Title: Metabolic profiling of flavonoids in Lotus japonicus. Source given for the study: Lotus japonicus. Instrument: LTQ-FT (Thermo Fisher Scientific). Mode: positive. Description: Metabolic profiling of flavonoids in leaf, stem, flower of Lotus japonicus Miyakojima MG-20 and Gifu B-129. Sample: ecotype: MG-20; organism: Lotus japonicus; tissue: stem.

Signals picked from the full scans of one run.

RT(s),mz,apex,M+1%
2545,250.2104,5.2e4,-
2546,1121.5825,2.2e4,64
2548,305.1582,2.3e4,-
2549,271.1854,2.0e4,-
2551,665.2853,5.1e4,36
2553,272.1925,6.6e4,-
2553,689.2830,4.8e4,38
2554,883.3665,6.8e4,45
2557,673.7917,4.6e4,73
2558,1135.5616,4.3e4,68
2559,973.5067,8.0e4,53
2559,653.2781,4.5e4,69
2559,294.2606,2.0e4,-
2561,653.2111,9.5e4,28
2561,670.2376,7.9e4,34
2561,272.1925,6.8e4,-
2561,250.2104,5.3e4,-
2561,666.8019,2.2e4,-
2562,267.2370,4.1e4,-
2562,675.1932,3.4e4,34
2564,894.3813,6.4e4,45
2564,899.3369,2.6e4,54
2564,252.2156,2.1e4,-
2565,1121.5823,3.1e4,71
2566,646.2887,4.4e4,56
2566,463.3164,3.3e4,-
2566,253.2213,4.4e4,-
2569,284.2084,3.1e4,-
2569,280.2494,2.0e4,-
2573,284.2079,3.3e4,-
2575,272.1925,5.9e4,-
2575,261.1319,3.4e4,-
2575,638.2912,3.4e4,60
2575,943.5330,2.4e4,74
2575,1075.5758,2.3e4,-
2575,593.2469,2.2e4,-
2577,267.2370,3.6e4,-
2577,599.2732,2.4e4,-
2578,667.3008,3.6e4,32
2578,883.3667,2.8e4,51
2578,378.0311,2.5e4,-
2579,295.2685,7.7e4,-
2580,284.2079,3.7e4,-
2582,272.1925,5.8e4,-
2584,1107.5665,3.8e4,63
2584,688.2460,3.7e4,-
2585,459.2246,2.6e4,-
2586,560.1498,5.1e4,29
2586,935.3951,2.5e4,56
2586,930.4387,2.5e4,43
2586,564.1454,2.3e4,-
2586,502.2671,2.2e4,-
2588,378.0312,2.5e4,-
2590,665.2854,6.9e4,33
2590,681.2806,2.0e4,29
2591,883.3670,3.3e4,50
2592,540.9496,2.4e4,-
2592,294.2594,2.2e4,-
2593,267.2371,4.0e4,-
2595,481.1564,2.6e4,-
2595,271.1853,2.0e4,25
2598,272.1925,7.1e4,-
2599,858.2874,7.8e4,43
2599,284.2079,4.7e4,-
2602,295.2685,8.8e4,-
2602,401.1825,2.5e4,-
2602,742.2605,2.1e4,-
2602,741.1664,2.0e4,-
2603,759.1159,6.6e4,33
2603,521.1680,5.8e4,33
2603,388.5909,5.3e4,28
2603,763.1112,2.3e4,-
2603,661.1802,2.3e4,-
2603,294.2597,2.0e4,-
2604,679.1911,5.3e4,32
2604,348.6017,2.6e4,25
2604,751.1216,2.2e4,-
2604,716.1751,2.1e4,46
2604,425.0946,2.0e4,-
2607,300.2030,2.3e4,-
2607,1092.0258,2.1e4,38
2610,267.2371,4.1e4,-
2611,481.2069,6.0e4,18
2612,1092.5268,7.3e4,34
2612,476.2514,6.3e4,32
2612,1110.5464,3.2e4,99
2613,545.7919,6.9e4,54
2613,1102.5638,6.7e4,120
2613,945.5127,5.4e4,58
2613,546.2888,4.9e4,-
2613,261.1319,3.8e4,-
2613,545.7781,3.4e4,59
2614,1113.5548,9.9e4,57
2614,545.7867,9.1e4,41
2614,1100.0856,7.0e4,137
2614,959.5287,3.8e4,50
2614,376.0342,3.0e4,-
2615,585.7754,5.6e4,63
2615,712.8286,2.3e4,-
2616,1091.5230,1.1e5,-
2616,1108.5991,2.4e4,106
2617,487.2174,9.5e4,24
2617,447.2246,8.8e4,21
2617,679.3016,5.6e4,38
2617,267.2370,3.7e4,-
2617,527.1491,2.5e4,-
2618,883.3672,5.9e4,40
2618,1092.5027,2.1e4,-
2618,272.1925,7.5e4,-
2618,250.2104,6.1e4,-
2618,305.1584,2.9e4,-
2618,378.0311,2.7e4,-
2619,712.3267,3.4e4,37
2622,284.2079,4.2e4,-
2623,1121.5825,9.1e4,56
2624,1157.5440,2.6e4,48
2624,391.2860,2.0e4,-
2626,973.5074,2.2e4,69
2626,300.2029,2.0e4,-
2627,271.1854,2.3e4,-
2628,295.2684,7.7e4,-
2630,267.2370,3.5e4,-
2630,378.0311,2.5e4,-
2630,1121.5452,2.2e4,-
2631,284.2079,4.6e4,-
2631,253.2213,1.9e4,-
2631,295.2685,8.7e4,-
2631,540.6150,3.1e4,-
2633,294.2608,2.0e4,-
2634,688.2459,3.0e4,-
2634,643.2493,2.8e4,-
2635,626.2225,6.2e4,27
2635,1099.5379,3.2e4,55
2636,578.7673,2.2e4,57
2637,767.2593,2.8e4,42
2638,685.4044,3.1e4,-
2639,252.2179,1.3e5,-
2642,560.2367,5.6e4,30
2642,328.2344,3.2e4,22
2642,565.1919,2.4e4,42
2643,305.1582,2.3e4,-
2646,250.2104,5.5e4,-
2646,681.2804,2.0e4,-
2646,1125.6931,3.9e4,-
2647,271.1854,2.0e4,-
2647,294.2607,2.0e4,-
2649,284.2079,4.5e4,-
2649,1133.3561,3.9e4,-
2650,457.2089,3.8e4,-
2650,575.1627,3.7e4,54
2650,1129.4038,3.5e4,39
2650,624.3093,2.4e4,59
2650,1105.3622,2.0e4,53
2650,1046.3442,2.0e4,-
2652,1134.3592,2.2e4,48
2653,250.2104,5.1e4,-
2653,1045.3405,3.6e4,-
2654,897.2865,2.1e4,63
2655,943.5322,9.0e4,53
2655,681.2912,3.9e4,79
2656,1091.5701,2.4e4,71
2657,272.1925,6.7e4,-
2659,252.2179,1.2e5,-
2659,683.2220,5.0e4,32
2659,481.1564,3.2e4,-
2660,505.3636,7.3e4,-
2661,433.1149,5.2e4,21
2661,535.1474,3.5e4,-
2661,261.1319,3.4e4,-
2661,543.2101,2.6e4,-
2661,700.2486,2.1e4,-
2662,565.1921,9.7e4,32
2662,1078.0572,5.5e4,25
2662,379.1616,4.6e4,16
2662,883.3674,2.6e4,-
2662,646.1506,2.3e4,-
2663,272.1925,6.6e4,-
2663,578.7672,2.8e4,49
2664,252.2180,1.3e5,-
2664,1099.5373,3.0e4,58
2665,267.2370,3.9e4,-
2667,376.0343,2.7e4,-
2668,1121.5826,4.6e4,65
2668,378.0312,2.6e4,17
2669,1128.4005,5.4e4,-
2669,533.1316,2.8e4,-
2671,250.2104,5.6e4,-
2673,315.8992,3.8e4,-
2673,681.2624,2.7e4,66
2673,686.2573,2.2e4,-
2674,316.1509,2.2e4,-
2675,685.2598,3.8e4,83
2675,326.0242,3.5e4,-
2675,653.2818,2.9e4,60
2675,378.0313,2.3e4,-
2676,315.6500,9.8e4,22
2676,315.9013,6.1e4,-
2676,1115.5348,3.2e4,66
2676,673.2762,2.4e4,66
2677,630.8060,6.4e4,-
2677,630.7869,4.1e4,-
2677,315.6470,3.1e4,-
2677,658.7613,3.0e4,-
2677,686.7597,2.0e4,71
2678,630.8010,6.4e4,-
2678,1099.5406,4.0e4,65
2678,662.7584,3.8e4,85
2678,558.7720,3.6e4,-
2679,650.7750,1.2e5,42
2679,315.6509,8.4e4,20
2680,685.4045,2.8e4,33
2681,658.2594,3.7e4,-
2681,550.2729,2.7e4,68
2681,777.4477,2.0e4,-
2682,662.2567,6.1e4,21
2682,558.2701,5.8e4,-
2682,663.7563,2.8e4,93
2683,256.1765,2.1e4,-
2684,250.2104,6.1e4,-
2685,467.1935,3.9e4,23
2686,261.1319,3.2e4,-
2687,985.3386,3.6e4,54
2688,252.2180,1.2e5,-
2688,272.1925,7.4e4,-
2688,980.3832,7.0e4,49
2688,1107.5665,2.5e4,51
2688,501.1544,2.1e4,-
2692,795.3495,3.8e4,45
2693,261.1320,3.5e4,-
2694,252.2179,1.2e5,-
2695,457.2090,5.5e4,22
2695,250.2104,5.6e4,-
2695,744.2389,4.9e4,34
2696,378.0312,2.8e4,-
2696,749.1944,2.3e4,-
2696,479.1910,2.3e4,-
2697,284.2080,4.2e4,-
2697,344.2294,2.3e4,-
2703,501.1990,2.6e4,-
2704,643.2652,3.8e4,56
2704,953.4812,3.4e4,53
2707,474.2356,3.5e4,-
2708,272.1924,7.5e4,-
2708,609.2694,2.0e4,-
2710,649.2905,4.1e4,40
2710,284.2079,3.8e4,-
2710,948.5211,2.2e4,-
2711,967.4942,5.8e4,44
2713,267.2371,4.5e4,-
2715,719.2952,2.5e4,35
2716,558.7717,3.1e4,-
2717,1115.5352,5.5e4,-
2717,1075.3526,2.7e4,-
2718,250.2104,5.6e4,-
2718,1075.5768,2.8e4,62
2719,252.2179,1.2e5,-
2719,472.7577,2.0e4,58
2720,946.0141,5.6e4,24
2720,261.1319,3.4e4,-
2720,512.7455,2.1e4,49
2721,250.2104,5.9e4,-
2721,631.2798,3.6e4,35
2721,305.1584,3.0e4,-
2723,284.2080,3.8e4,-
2724,408.2246,3.7e4,-
2724,413.1801,2.2e4,-
2725,252.2179,1.2e5,-
2725,295.2685,8.5e4,-
2725,267.2370,4.4e4,-
2725,271.1854,2.4e4,-
2727,558.2699,4.9e4,18
2727,284.2079,4.1e4,-
2727,1116.5386,3.3e4,-
2728,651.3058,1.1e5,38
2728,295.2684,8.3e4,-
2729,294.2592,2.0e4,-
2732,252.2179,1.2e5,-
2732,1093.3625,2.1e4,59
2732,791.2797,2.0e4,-
2734,250.2104,5.4e4,-
2735,1119.5672,2.6e4,69
2736,1105.5497,6.5e4,58
2736,645.2807,2.0e4,76
2737,885.3595,3.2e4,44
2739,284.2079,3.8e4,-
2740,496.2412,1.1e5,23
2740,272.1924,7.1e4,-
2740,541.1284,2.6e4,-
2740,609.2691,1.9e4,-
2741,501.1965,7.1e4,25
2741,461.2039,4.3e4,-
2742,252.2179,1.3e5,-
2743,250.2104,5.2e4,-
2743,754.3323,4.3e4,40
2743,759.2881,2.5e4,-
2743,913.4494,2.1e4,38
2744,376.0342,3.1e4,-
2744,685.4042,3.0e4,36
2746,295.2684,8.7e4,10
2746,853.3386,2.8e4,-
2749,927.2978,2.0e4,-
2750,1075.5756,3.0e4,65
2750,271.1854,2.5e4,-
2752,261.1319,3.3e4,-
2753,252.2179,1.2e5,-
2753,647.2744,4.1e4,40
2753,371.1504,1.9e4,-
2755,771.4055,2.9e4,43
2756,295.2684,8.3e4,-
2756,250.2104,5.5e4,-
2756,284.2079,3.9e4,-
2756,328.2343,3.0e4,-
2757,272.1924,6.9e4,-
2758,649.2901,5.6e4,36
2759,344.2294,2.3e4,-
2761,267.2370,4.0e4,-
2763,271.1854,2.5e4,-
2763,662.7579,2.0e4,-
2764,272.1925,7.8e4,-
2764,261.1319,3.1e4,-
2766,897.2871,3.4e4,59
2766,953.4811,3.2e4,46
2766,662.2563,2.7e4,67
2767,435.1669,4.8e4,-
2767,267.2370,4.3e4,-
2767,452.1936,4.1e4,24
2767,300.2029,2.1e4,-
2768,674.2998,5.2e4,66
2771,252.2179,1.3e5,-
2771,295.2685,8.1e4,-
2772,250.2104,5.4e4,-
2774,650.2730,8.0e4,59
2774,315.6505,2.0e4,-
2774,295.2684,7.5e4,10
2774,682.7697,2.2e4,75
2777,305.1583,2.7e4,-
2778,284.2079,3.9e4,-
2779,252.2179,1.2e5,-
2781,271.1854,2.5e4,15
2783,553.1943,8.1e4,26
2783,989.3506,1.9e4,73
2785,272.1924,7.4e4,-
2785,271.1855,3.0e4,-
2787,261.1319,3.2e4,-
2789,250.2104,5.5e4,-
2790,1193.5681,2.2e4,54
2791,252.2179,1.1e5,-
2792,295.2684,8.4e4,9
2792,378.0311,2.8e4,-
2794,771.4053,3.8e4,37
2795,563.1060,2.7e4,34
2797,673.2880,9.3e4,34
2797,683.3886,2.9e4,31
2797,365.6432,2.7e4,37
2797,325.6551,2.6e4,26
2798,267.2373,3.7e4,-
2798,325.6537,3.3e4,20
2798,609.2691,2.0e4,-
2799,252.2179,1.3e5,-
2799,376.0341,3.3e4,-
2799,328.2343,2.8e4,-
2799,713.2199,2.7e4,-
2800,250.2104,5.4e4,10
2800,624.2916,4.2e4,66
2801,533.0952,2.0e4,-
2801,261.1319,3.0e4,-
2802,272.1924,7.3e4,11
2802,1105.5870,4.7e4,64
2802,284.2079,4.2e4,-
2802,328.2343,3.4e4,-
2803,1119.5663,2.2e4,-
2804,1193.5680,2.9e4,73
2805,494.1792,2.8e4,-
2807,305.1583,3.0e4,-
2808,284.2079,3.6e4,-
2808,989.3498,2.4e4,47
2809,261.1319,3.1e4,-
2809,913.4487,2.2e4,48
2810,252.2179,1.2e5,15
2810,271.1854,2.7e4,-
2811,295.2684,8.4e4,9
2811,341.1397,7.9e4,21
2811,300.2029,2.2e4,-
2813,271.1854,2.6e4,-
2818,284.2079,3.9e4,-
2821,649.3101,3.9e4,33
2822,1091.5701,2.0e4,58
2823,381.0372,3.0e4,-
2824,1119.5669,2.0e4,54
2826,272.1924,8.2e4,-
2826,376.0340,3.3e4,-
2827,379.0402,9.4e4,-
2827,378.0309,2.8e4,-
2829,563.1060,1.0e5,25
2829,271.1854,2.6e4,-
2829,267.2371,4.2e4,-
2832,989.3504,1.3e5,59
2832,250.2104,6.1e4,-
2832,1024.3877,2.8e4,45
2834,295.2684,8.4e4,-
